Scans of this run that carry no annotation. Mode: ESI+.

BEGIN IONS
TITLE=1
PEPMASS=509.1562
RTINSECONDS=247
85.030 4
127.037 4
203.183 5
243.206 6
251.068 40
252.071 9
254.186 4
263.162 4
265.083 30
269.078 11
271.044 4
281.078 100
282.081 21
283.083 9
287.042 10
289.053 13
299.089 15
300.076 6
305.049 4
367.251 4
491.228 7
507.220 73
END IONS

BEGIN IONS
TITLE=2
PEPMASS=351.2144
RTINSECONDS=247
110.976 7
155.093 7
157.101 7
170.026 9
181.014 7
184.055 8
186.087 8
186.215 7
189.054 14
191.070 7
209.087 6
214.087 8
224.119 6
264.155 7
288.082 7
289.306 8
300.171 7
324.082 7
335.033 6
349.141 100
349.232 18
351.213 42
END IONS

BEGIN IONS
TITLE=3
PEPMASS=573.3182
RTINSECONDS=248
81.030 27
85.030 12
125.057 28
127.039 31
133.101 12
147.046 12
175.036 21
184.104 13
207.065 20
217.049 13
229.084 14
243.169 55
244.172 11
255.119 13
271.057 13
273.147 13
345.181 11
345.243 100
346.240 34
349.138 76
368.194 12
499.250 12
END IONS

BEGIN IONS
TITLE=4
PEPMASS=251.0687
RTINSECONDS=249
77.038 6
95.085 2
127.114 7
133.099 3
150.071 4
159.127 6
162.071 2
165.068 4
171.118 6
185.041 5
192.147 4
195.068 5
203.036 3
207.111 4
223.042 4
238.810 5
251.070 100
END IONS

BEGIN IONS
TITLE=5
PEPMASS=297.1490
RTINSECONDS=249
123.063 13
135.055 14
144.098 13
154.076 22
169.050 14
173.141 18
175.042 100
176.042 19
213.048 14
221.095 17
229.088 21
231.100 60
235.250 18
243.108 16
253.143 15
254.048 16
273.063 20
274.036 14
274.089 31
279.200 14
282.107 17
291.050 14
END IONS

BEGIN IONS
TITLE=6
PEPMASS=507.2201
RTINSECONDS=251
207.065 3
229.093 9
230.091 3
246.132 3
251.067 13
251.129 9
252.072 6
259.100 16
259.167 4
265.088 9
269.077 4
281.080 59
282.088 4
289.051 15
299.092 15
300.089 5
343.163 3
421.216 5
463.230 22
464.237 3
479.204 4
507.219 100
END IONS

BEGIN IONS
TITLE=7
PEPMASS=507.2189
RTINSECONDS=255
99.042 6
145.054 6
189.051 6
191.179 6
229.085 12
237.183 6
251.068 33
259.096 21
260.101 7
265.084 8
271.044 6
281.078 54
281.133 6
282.080 13
287.039 9
289.055 16
299.090 23
421.221 6
463.232 8
497.159 6
505.203 6
507.222 100
END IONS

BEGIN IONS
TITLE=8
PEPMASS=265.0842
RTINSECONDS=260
85.027 18
87.081 12
131.048 11
145.100 8
151.105 7
159.063 9
163.075 9
167.084 8
173.016 16
177.051 14
186.065 11
195.061 11
197.108 10
200.063 7
209.217 3
219.013 7
234.077 9
243.122 7
247.135 11
253.988 10
256.056 15
265.086 100
END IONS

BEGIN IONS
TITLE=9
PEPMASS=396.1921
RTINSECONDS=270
228.099 1
261.131 1
297.140 1
306.147 1
318.165 1
325.157 2
325.656 2
333.666 1
334.168 1
339.148 1
339.656 1
347.661 1
365.064 1
373.194 2
373.683 3
374.181 1
382.194 7
382.697 3
387.185 1
387.680 3
388.179 2
396.193 100
END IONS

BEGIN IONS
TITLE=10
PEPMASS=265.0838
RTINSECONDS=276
96.089 11
110.978 10
113.058 9
115.055 10
115.114 9
145.026 14
152.058 14
163.154 9
170.032 10
170.088 9
177.055 26
195.051 7
198.087 8
207.133 10
219.081 11
220.115 14
225.077 11
238.050 6
251.115 12
261.001 9
262.969 8
265.086 100
END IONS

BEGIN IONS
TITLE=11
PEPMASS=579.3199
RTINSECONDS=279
112.112 27
146.095 11
157.132 15
207.063 14
242.118 19
259.180 34
271.061 71
277.178 16
282.119 11
285.156 20
308.129 11
321.193 11
325.129 13
337.099 13
349.143 100
350.146 22
354.097 12
355.149 17
398.235 13
536.279 38
537.282 12
579.321 89
END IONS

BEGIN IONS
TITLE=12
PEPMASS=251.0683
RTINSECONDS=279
88.011 5
101.058 7
106.068 3
107.086 12
109.097 6
113.061 5
121.039 5
126.996 5
130.077 3
137.057 5
157.095 6
173.095 3
182.084 3
189.008 5
195.043 4
195.066 5
214.084 4
215.178 6
224.977 5
226.978 7
233.160 11
251.070 100
END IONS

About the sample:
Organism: Citrus sinensis
MS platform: maXis 4G
Preparation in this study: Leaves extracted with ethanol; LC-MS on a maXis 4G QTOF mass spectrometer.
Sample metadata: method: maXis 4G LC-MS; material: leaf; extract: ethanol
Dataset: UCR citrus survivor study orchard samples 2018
